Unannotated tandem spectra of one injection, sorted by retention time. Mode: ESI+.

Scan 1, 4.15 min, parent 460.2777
93.0407|41; 95.0563|48; 105.0412|36; 108.9765|32; 121.0754|48; 126.0054|89; 130.0247|59; 131.0607|48; 133.0766|31; 136.0380|66; 136.9752|39; 137.0213|168; 145.0777|32; 147.0540|40; 147.0926|33; 148.0366|39; 159.0959|39; 164.0250|103; 165.0098|121; 173.1122|38; 175.0897|49; 182.0376|1000; 183.0405|66; 184.0539|38; 243.1943|35; 315.1860|46; 330.2095|62; 331.2128|33; 335.2486|202; 336.2532|66; 442.2675|42; 445.2760|52; 457.2922|47

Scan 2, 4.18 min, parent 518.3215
86.0654|43; 104.0785|205; 124.9737|48; 150.0453|33; 168.0570|335; 184.0534|1000; 185.0568|41; 258.0961|30; 335.2487|85; 437.2025|39; 455.2121|226; 456.2150|58; 498.2560|40; 500.3106|35; 502.3242|71; 518.3207|134

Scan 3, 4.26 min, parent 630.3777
104.0787|253; 184.0535|1000; 185.0570|59; 612.3647|86; 630.3767|377

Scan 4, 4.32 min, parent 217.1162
79.0226|41; 106.0368|101; 107.0212|222; 108.0193|33; 116.0225|65; 117.0293|38; 120.0181|69; 133.0279|100; 133.0501|50; 134.0351|292; 135.0310|209; 144.0320|67; 146.0366|72; 147.0347|55; 160.0416|74; 161.0490|978; 162.0528|96; 173.0497|168; 174.0580|386; 175.0647|168; 187.0672|65; 188.0741|33; 217.1163|1000

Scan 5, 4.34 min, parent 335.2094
81.0377|38; 91.0237|29; 93.0401|28; 95.0559|50; 105.0424|56; 108.0163|63; 109.0725|38; 119.0589|30; 131.0596|42; 133.0779|37; 135.0920|29; 145.0412|33; 145.0777|50; 147.0941|41; 149.0735|70; 159.0950|58; 163.0526|61; 171.0955|29; 185.0635|108; 186.0699|33; 189.0454|34; 196.0561|149; 197.0637|73; 205.0421|33; 207.0863|30; 217.0444|66; 226.0718|49; 243.1965|31; 269.1768|29; 271.1927|64; 288.1274|37; 315.1817|38; 317.1993|60; 333.1104|31; 333.1924|770; 335.2087|1000

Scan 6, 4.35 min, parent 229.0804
65.0049|258; 77.0065|833; 78.0094|50; 79.0226|101; 91.9957|1000; 93.0022|277; 95.0195|350; 105.0165|535; 106.0199|36; 107.0211|268; 108.0187|36; 111.0164|254; 121.0133|880; 122.0174|47; 125.0338|299; 135.0303|758; 136.0330|39; 188.0875|68; 229.0809|419

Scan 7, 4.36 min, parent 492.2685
81.0385|68; 93.0402|63; 95.0560|124; 98.9552|113; 105.0412|53; 107.0578|85; 109.0729|96; 119.0591|91; 121.0747|101; 123.0908|64; 129.0292|132; 133.0761|158; 135.0923|83; 147.0930|110; 149.1091|98; 151.0889|77; 154.9875|149; 161.1100|105; 163.1251|54; 173.0000|195; 175.1279|80; 184.0531|68; 231.1950|150; 241.1787|103; 259.1911|205; 261.2059|72; 267.1815|55; 277.2032|248; 279.2192|53; 320.2473|151; 335.2478|106; 351.2434|1000; 352.2477|217; 353.2589|203; 431.2141|110; 492.2695|59

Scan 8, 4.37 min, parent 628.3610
86.0657|36; 104.0787|285; 124.9737|30; 184.0533|1000; 185.0570|53; 258.0960|33; 610.3497|53; 628.3600|361

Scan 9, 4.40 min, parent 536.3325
86.0655|46; 104.0787|271; 124.9741|62; 184.0535|1000; 185.0568|60; 240.0844|44; 258.0957|93; 518.3215|30; 534.3167|113; 536.3325|104

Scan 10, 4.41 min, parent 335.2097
107.0578|32; 131.0601|55; 147.0925|42; 171.0956|45; 184.0553|73; 212.0531|41; 277.1208|128; 289.0848|157; 290.0916|122; 317.0819|113; 317.2041|36; 318.0888|174; 319.0930|48; 333.1136|1000; 333.1937|296; 335.2101|428

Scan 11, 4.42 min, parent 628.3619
104.0786|149; 184.0536|1000; 185.0572|61; 277.2035|45; 321.1938|38; 333.1947|116; 335.2094|56; 610.3517|51; 628.3619|271

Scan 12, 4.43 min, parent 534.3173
86.0657|53; 104.0785|303; 124.9740|53; 184.0535|1000; 185.0571|53; 534.3167|150

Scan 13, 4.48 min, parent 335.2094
67.0200|15; 81.0373|21; 91.0237|16; 93.0405|20; 95.0568|30; 105.0420|13; 107.0206|19; 107.0583|17; 109.0744|15; 119.0586|22; 121.0396|12; 121.0740|23; 122.0341|18; 131.0593|16; 133.0782|19; 135.0561|16; 147.0928|18; 159.0951|19; 177.1075|17; 195.0779|19; 205.0653|17; 217.1536|14; 223.1118|13; 225.0941|88; 237.0880|20; 252.0970|62; 261.0652|22; 266.0930|12; 267.1007|12; 276.0909|27; 307.1671|17; 315.1876|13; 317.1987|19; 319.2196|18; 333.1931|209; 335.2093|1000

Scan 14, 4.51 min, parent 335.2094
95.0559|48; 105.0415|50; 107.0213|117; 107.0577|36; 109.0722|51; 119.0592|32; 121.0747|48; 123.0913|31; 131.0600|32; 133.0407|47; 133.0772|37; 135.0542|42; 147.0949|41; 149.0724|35; 161.0505|43; 161.0741|29; 161.1110|34; 171.0963|28; 173.0502|35; 175.0788|395; 177.1069|28; 190.0912|61; 191.0985|51; 193.0645|57; 199.1283|37; 202.0930|43; 203.1019|53; 207.0736|83; 248.1008|42; 266.0933|73; 271.1906|48; 293.1504|29; 315.1808|49; 317.1988|66; 333.1939|796; 335.2090|1000

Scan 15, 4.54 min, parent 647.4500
331.1779|35; 333.1936|245; 334.1973|58; 335.2095|1000; 336.2132|192; 337.2233|95

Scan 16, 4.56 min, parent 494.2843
81.0389|64; 83.0536|55; 86.0656|64; 93.0397|81; 95.0562|159; 98.9550|280; 104.0783|240; 107.0209|52; 107.0587|56; 109.0739|88; 119.0578|48; 121.0742|96; 123.0904|50; 124.9744|80; 135.0917|109; 145.0784|46; 149.1083|75; 154.9881|731; 161.1097|47; 173.0007|200; 182.0376|65; 184.0532|1000; 185.0545|54; 216.0463|75; 233.2120|53; 243.1967|57; 261.2087|100; 266.1142|199; 292.0959|951; 293.0985|152; 335.2505|59; 353.2597|737; 354.2627|175; 355.2680|46; 491.2944|67; 492.3067|161

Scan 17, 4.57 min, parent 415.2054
91.0238|69; 104.0419|30; 105.0424|38; 107.0570|88; 108.0171|36; 119.0590|1000; 120.0183|41; 120.0617|88; 121.0146|40; 123.0297|51; 133.0414|47; 133.0755|31; 135.0555|137; 145.0773|31; 147.0933|32; 148.0516|65; 176.0492|40; 184.0549|60; 187.0692|32; 190.1026|108; 243.1327|61; 246.1348|199; 285.1491|36; 369.2447|52; 379.2324|33; 397.2423|349; 398.2422|77; 399.2596|48; 412.2820|83; 413.2778|51

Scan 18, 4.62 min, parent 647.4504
184.0539|41; 297.2306|39; 333.1923|45; 335.2096|1000; 336.2129|195; 337.2244|235; 338.2279|33

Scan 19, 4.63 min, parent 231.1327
79.0234|27; 105.0420|55; 106.0375|56; 107.0208|157; 108.0154|24; 116.0215|57; 117.0299|32; 120.0181|29; 121.0144|29; 125.0328|27; 129.0426|27; 131.0582|24; 133.0279|40; 133.0504|63; 134.0342|200; 135.0305|166; 136.0370|22; 143.0339|23; 144.0317|44; 146.0375|39; 147.0312|31; 148.0398|22; 160.0398|29; 161.0489|704; 162.0518|60; 173.0495|108; 174.0582|257; 175.0641|118; 187.0661|70; 229.1171|39; 231.1327|1000

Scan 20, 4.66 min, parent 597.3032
95.0562|46; 98.9548|50; 109.0737|33; 154.9876|154; 172.9996|43; 184.0538|48; 261.0230|44; 263.2233|74; 335.0641|39; 337.2642|1000; 338.2673|230; 339.2704|36; 448.2404|33

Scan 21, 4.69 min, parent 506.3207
86.0657|61; 104.0786|262; 124.9740|67; 184.0534|1000; 185.0567|58; 323.2478|31; 488.3094|33; 506.3203|115

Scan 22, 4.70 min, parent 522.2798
88.0085|32; 95.0561|40; 98.9545|39; 154.9874|104; 172.9997|102; 184.0536|56; 245.2110|35; 263.2226|109; 337.2635|1000; 338.2665|219; 339.2694|32; 350.2602|111

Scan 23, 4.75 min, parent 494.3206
86.0652|61; 104.0786|261; 124.9743|57; 184.0534|1000; 185.0564|59; 311.2472|37; 476.3099|43; 491.2929|47; 494.3209|141

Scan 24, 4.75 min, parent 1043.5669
88.0090|46; 106.0218|117; 154.9878|76; 173.0003|34; 245.2114|40; 260.0391|57; 263.2232|169; 264.2251|40; 337.2643|1000; 338.2676|224; 350.2591|67; 417.2329|130; 504.2686|181; 505.2740|46; 522.2806|480; 523.2855|119

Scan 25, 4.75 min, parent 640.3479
104.0783|43; 122.0337|77; 123.0908|43; 140.0462|92; 152.0475|81; 170.0602|80; 184.0534|199; 188.0724|480; 189.0759|46; 206.0845|99; 220.0203|121; 259.1906|32; 277.2029|157; 278.2064|36; 291.2199|65; 294.0621|75; 309.2330|60; 317.1978|402; 318.2021|62; 331.1799|45; 333.1934|113; 337.2643|1000; 338.2675|245; 339.2704|32; 345.1950|40; 347.2107|47; 349.2260|568; 350.2295|75; 538.2902|150; 539.2973|49; 556.3020|365; 557.3059|104; 586.3098|36; 604.3253|42; 622.3355|39

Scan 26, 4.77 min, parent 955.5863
337.2644|1000; 338.2680|239; 339.2709|33; 478.2889|172; 479.2925|45

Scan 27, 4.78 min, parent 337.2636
67.0203|67; 79.0214|134; 81.0384|470; 83.0551|109; 91.0244|172; 93.0405|156; 95.0558|581; 97.0355|61; 97.0726|85; 105.0417|204; 107.0574|219; 109.0349|54; 109.0735|225; 119.0588|124; 121.0745|128; 123.0896|130; 125.0691|92; 133.0766|173; 135.0559|73; 135.0923|136; 137.1105|57; 147.0929|147; 151.0522|70; 159.0941|53; 161.1086|74; 173.1127|55; 177.1084|63; 199.1315|59; 255.1945|82; 276.2167|53; 277.1204|62; 301.2043|65; 319.2155|182; 321.1716|76; 335.2098|1000; 337.2632|254

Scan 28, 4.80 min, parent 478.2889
81.0383|40; 95.0556|66; 104.0788|37; 109.0734|47; 184.0532|154; 263.2218|37; 306.2684|81; 337.2639|1000; 338.2677|220

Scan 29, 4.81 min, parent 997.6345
184.0534|1000; 185.0565|57; 520.3370|856; 521.3407|246; 522.3430|48; 542.3196|66

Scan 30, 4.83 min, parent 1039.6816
104.0794|55; 184.0536|667; 185.0563|42; 263.2216|49; 306.2679|35; 337.2643|647; 338.2684|203; 417.2314|46; 444.2832|74; 460.2769|190; 461.2851|59; 478.2888|1000; 479.2933|248; 480.2965|49; 500.2674|58; 502.3283|36; 520.3383|426; 521.3430|147; 542.3159|41; 543.3244|32; 560.3119|35; 561.3332|44; 563.3522|31; 564.3635|69; 566.3790|33; 1039.6851|39

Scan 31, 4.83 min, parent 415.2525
93.0398|76; 95.0558|169; 105.0418|231; 108.0164|309; 109.0249|427; 109.0739|79; 110.0317|73; 121.0136|131; 122.0345|111; 123.0302|125; 173.0504|111; 178.1016|77; 192.1199|130; 206.1004|273; 213.0845|78; 224.1125|77; 243.0979|370; 262.2027|233; 280.2151|160; 290.2005|700; 291.2025|144; 292.2131|102; 297.1834|205; 308.2108|598; 309.2154|102; 325.1815|592; 326.1856|155; 343.1912|75; 349.2185|122; 367.2303|388; 368.2335|110; 377.2136|143; 395.2260|1000; 396.2310|390; 397.2355|122; 413.2368|256

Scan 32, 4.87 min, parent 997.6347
104.0790|85; 184.0539|171; 502.3271|43; 520.3380|1000; 521.3415|281; 522.3444|53

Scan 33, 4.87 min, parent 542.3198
86.0657|49; 104.0788|342; 146.9583|188; 337.2647|124; 483.2451|1000; 484.2485|245; 485.2516|44; 542.3207|150

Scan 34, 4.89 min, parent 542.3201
86.0657|57; 104.0788|342; 146.9585|233; 209.0511|133; 337.2643|148; 338.2677|31; 483.2450|1000; 484.2484|236; 485.2520|40; 542.3207|146

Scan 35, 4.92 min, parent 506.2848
72.0115|131; 72.0475|72; 86.0652|46; 95.0561|36; 104.0788|264; 124.9744|48; 168.0572|116; 184.0534|1000; 185.0570|54; 207.1193|32; 325.2631|44; 337.2637|375; 338.2681|84; 408.1995|34; 489.2701|100; 490.2718|35; 490.3239|44; 504.3397|30

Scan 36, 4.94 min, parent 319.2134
93.0410|40; 95.0558|34; 105.0422|42; 107.0566|43; 109.0734|633; 110.0774|59; 119.0586|33; 121.0752|73; 131.0607|44; 133.0765|42; 135.0926|31; 145.0775|89; 147.0571|55; 149.0732|210; 159.0943|43; 173.1114|43; 189.1074|230; 197.1148|53; 201.1082|43; 203.1241|64; 211.1299|42; 215.1265|102; 243.1945|147; 253.1810|112; 254.1854|31; 271.1921|1000; 272.1957|186; 299.1873|47; 317.2003|125; 319.2118|72

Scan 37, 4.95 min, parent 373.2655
105.0418|46; 107.0209|631; 108.0248|46; 133.0398|1000; 134.0435|92; 145.0412|137; 147.0569|415; 148.0609|41; 157.0423|54; 159.0584|103; 161.0739|44; 173.0751|60; 187.0913|31; 197.0783|34; 213.1107|39; 217.1414|49; 231.1585|36; 355.2524|105; 371.1680|48; 373.2651|76

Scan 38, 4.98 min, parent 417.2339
81.0385|52; 93.0400|31; 95.0558|100; 98.9551|165; 105.0413|59; 109.0734|78; 121.0751|38; 133.0764|40; 154.9878|421; 161.1104|31; 163.1258|32; 175.1276|30; 187.0920|33; 231.1330|172; 243.1339|79; 245.2119|44; 257.1143|319; 257.1491|38; 258.1171|41; 263.2228|86; 269.1510|36; 273.1466|45; 275.1263|393; 276.1298|73; 285.1469|76; 297.1837|31; 351.2343|160; 352.2366|32; 353.2501|67; 369.2453|264; 370.2490|91; 379.2312|73; 397.2413|1000; 398.2445|274; 399.2475|54; 415.2531|74

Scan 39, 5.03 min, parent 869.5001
98.9551|50; 151.1249|30; 154.9877|444; 173.0002|131; 245.2115|190; 246.2144|35; 263.2231|569; 264.2268|118; 337.2643|1000; 338.2676|220; 417.2336|153; 418.2370|34; 574.3931|193; 575.3967|56

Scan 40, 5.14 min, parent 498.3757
81.0395|51; 93.0380|31; 95.0557|39; 107.0215|37; 107.0574|60; 109.0738|36; 123.0906|41; 133.0766|45; 135.0924|60; 144.0769|55; 154.9858|34; 161.1112|38; 163.1256|36; 184.0529|82; 187.0918|66; 199.0566|55; 236.1337|1000; 237.1371|92; 263.2218|38; 313.1678|43; 315.1858|107; 317.1975|34; 337.2639|111; 457.2256|38; 480.3622|181; 481.3691|78; 495.3046|58; 495.3490|77; 496.3057|45; 496.3476|56; 498.3756|865

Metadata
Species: Agaricus buckmacadooi
Acquired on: impact HD
Material: mushroom fruiting body tissue
Setting: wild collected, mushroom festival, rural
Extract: methanol
Title: Mount Pisgah Mushrooms 2019 Samples
Keywords: Mushrooms, Mount Pisgah
Accession: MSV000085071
